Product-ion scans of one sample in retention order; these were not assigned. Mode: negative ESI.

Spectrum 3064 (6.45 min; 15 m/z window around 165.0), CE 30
[68.99,999]
[86.99,62]
[102.99,619]
[103.99,92]
[104.99,233]
[118.96,415]
[130.98,775]
[131.98,107]
[132.98,563]
[136.93,126]
[138.93,46]
[146.96,178]

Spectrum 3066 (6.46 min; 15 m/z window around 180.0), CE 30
[118.96,561]
[146.96,999]
[174.95,63]

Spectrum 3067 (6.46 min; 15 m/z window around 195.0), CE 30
[57.03,177]
[57.97,48]
[59.01,141]
[60.20,45]
[61.99,999]
[62.48,54]
[73.03,93]
[79.72,57]
[85.03,66]
[87.01,168]
[90.97,62]
[97.06,75]
[118.97,187]
[125.10,103]
[132.98,60]
[135.04,92]
[145.49,69]
[150.94,96]
[153.09,73]
[154.95,204]
[155.11,217]
[160.98,775]
[163.95,129]
[168.95,98]
[168.96,781]
[169.96,125]
[170.94,84]
[182.98,163]
[186.97,69]
[188.97,162]
[191.11,103]
[193.09,64]
[195.14,71]

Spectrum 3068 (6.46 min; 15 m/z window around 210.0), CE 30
[57.03,55]
[59.01,40]
[87.01,47]
[102.99,52]
[118.96,51]
[120.95,45]
[130.98,54]
[134.96,100]
[144.01,427]
[146.96,42]
[148.95,46]
[152.97,150]
[162.95,130]
[168.96,75]
[171.02,77]
[172.00,40]
[174.99,56]
[180.96,999]
[181.97,187]
[182.96,175]
[182.98,124]
[188.97,72]
[197.99,355]
[204.03,232]
[207.01,112]
[207.14,63]

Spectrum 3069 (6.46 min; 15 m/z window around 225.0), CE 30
[57.03,52]
[87.01,82]
[94.98,66]
[102.99,288]
[118.96,154]
[130.98,841]
[131.98,106]
[132.98,267]
[134.96,102]
[146.96,159]
[148.97,161]
[150.99,58]
[152.97,193]
[158.98,410]
[160.98,113]
[162.96,58]
[166.99,435]
[167.99,68]
[176.97,101]
[178.93,200]
[180.93,79]
[180.97,777]
[181.97,145]
[182.96,119]
[188.97,75]
[194.98,999]
[195.98,151]
[196.94,736]
[196.98,148]
[196.99,279]
[197.94,67]
[198.94,99]
[202.99,48]
[222.98,114]
[224.94,77]
[225.19,60]

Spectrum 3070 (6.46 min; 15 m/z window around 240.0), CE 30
[57.03,66]
[87.01,225]
[89.01,57]
[102.99,529]
[104.98,74]
[110.92,70]
[117.00,91]
[118.96,209]
[120.95,152]
[122.95,88]
[130.98,779]
[131.98,80]
[132.98,157]
[146.96,999]
[148.95,70]
[150.94,57]
[150.99,95]
[158.98,178]
[160.98,97]
[168.95,64]
[174.95,663]
[178.93,115]
[181.00,117]
[188.97,319]
[189.97,106]
[190.97,127]
[192.95,58]
[196.94,545]
[202.99,71]
[209.00,123]
[210.96,301]
[216.97,639]
[217.97,212]
[218.97,281]
[238.95,97]
[239.07,63]

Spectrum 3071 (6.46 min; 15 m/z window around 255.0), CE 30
[74.03,7]
[89.01,18]
[92.96,12]
[94.96,9]
[102.99,74]
[103.99,8]
[104.98,8]
[106.11,7]
[117.00,60]
[118.00,7]
[120.95,20]
[122.95,10]
[130.98,119]
[131.98,18]
[132.98,16]
[145.00,12]
[146.96,15]
[148.95,12]
[150.82,8]
[158.98,28]
[160.98,13]
[174.96,10]
[174.99,14]
[188.97,20]
[202.99,16]
[214.99,25]
[230.98,12]
[231.99,7]
[232.95,16]
[232.98,14]
[255.23,999]

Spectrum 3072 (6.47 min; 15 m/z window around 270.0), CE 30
[61.99,62]
[86.99,45]
[96.96,42]
[102.99,258]
[104.98,58]
[114.99,69]
[117.00,57]
[118.96,67]
[120.95,53]
[122.95,41]
[130.98,999]
[131.98,133]
[132.98,186]
[134.04,41]
[146.96,187]
[148.95,45]
[158.98,623]
[159.98,91]
[160.97,115]
[174.95,130]
[220.93,40]

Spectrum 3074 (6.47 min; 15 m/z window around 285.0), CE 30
[61.99,70]
[102.99,126]
[114.99,60]
[118.96,181]
[130.98,539]
[131.98,69]
[132.98,165]
[146.96,999]
[158.98,239]
[160.98,82]
[174.95,759]
[283.26,99]

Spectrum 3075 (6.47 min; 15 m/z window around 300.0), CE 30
[118.96,143]
[146.96,999]
[174.95,677]

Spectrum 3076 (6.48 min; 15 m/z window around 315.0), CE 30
[57.03,56]
[61.99,177]
[96.96,48]
[99.04,53]
[118.96,116]
[122.96,47]
[130.98,47]
[146.96,516]
[150.95,194]
[160.98,76]
[174.95,333]
[178.95,120]
[180.96,55]
[183.01,646]
[184.02,82]
[188.97,56]
[191.94,84]
[199.17,43]
[220.93,57]
[236.91,43]
[264.90,49]
[310.92,40]
[311.17,999]
[312.17,199]
[313.17,63]

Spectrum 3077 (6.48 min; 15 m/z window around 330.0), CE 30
[57.03,60]
[59.01,48]
[74.99,84]
[87.01,61]
[91.76,40]
[93.00,71]
[97.06,47]
[146.96,107]
[174.96,56]
[180.96,44]
[183.01,640]
[184.02,86]
[255.23,53]
[295.25,43]
[311.28,170]
[325.18,999]
[326.19,215]
[327.31,767]
[328.31,190]
[329.29,235]

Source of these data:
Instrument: Thermo Q Exactive Orbitrap
Study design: Affinity purification of His-tagged E. coli essential enzymes and transcription factors overexpressed in E. coli, followed by LC-MS of co-purified endogenous small molecule ligands. Each bait protein was pulled down from cells grown in terrific broth, with standard mixes run for compound identification.
Preparation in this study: His6-tagged bait purified on Ni-NTA magnetic beads, size-exclusion cleanup, ligands released in 80% methanol; C18 reversed-phase LC, Q Exactive Orbitrap, positive and negative full MS 50-1000 m/z at 70,000 resolution.
This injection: method: negative ion mode, C18 reversed phase; run type: standard; material: small molecule standard mixes; pulldowngroup: standards
Study: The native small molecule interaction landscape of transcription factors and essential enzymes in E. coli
